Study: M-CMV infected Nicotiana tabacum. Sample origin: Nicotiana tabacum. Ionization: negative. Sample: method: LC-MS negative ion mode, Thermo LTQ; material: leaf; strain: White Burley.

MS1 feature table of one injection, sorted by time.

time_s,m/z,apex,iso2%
361,437.5,4.3e3,-
361,181.1,3.9e3,-
361,667.1,2.5e3,-
361,575.4,2.0e3,-
361,316.4,1.7e3,-
361,536.8,1.6e3,-
361,708.7,1.5e3,-
361,796.7,1.2e3,-
361,910.1,1.2e3,-
361,904.7,1.1e3,-
361,913.2,1.0e3,-
361,381.5,3.6e3,-
361,929.4,2.2e3,-
361,665.0,1.9e3,-
361,704.7,1.7e3,-
361,496.5,1.7e3,-
361,538.6,1.6e3,-
361,942.5,1.5e3,-
361,264.3,1.4e3,-
361,961.6,1.3e3,-
361,203.1,1.1e3,-
361,679.1,8.8e2,-
362,141.1,2.5e3,-
362,552.5,2.2e3,-
362,890.1,2.0e3,-
362,94.0,2.0e3,-
362,686.7,1.9e3,-
362,904.9,1.7e3,-
362,326.4,1.6e3,-
362,443.4,1.5e3,-
362,221.2,1.5e3,-
362,767.7,1.4e3,-
362,231.1,1.3e3,-
362,451.7,1.2e3,-
362,848.7,1.1e3,-
362,320.7,9.4e2,-
362,658.6,5.3e3,-
362,229.1,3.4e3,-
362,464.6,3.3e3,-
362,205.2,3.1e3,-
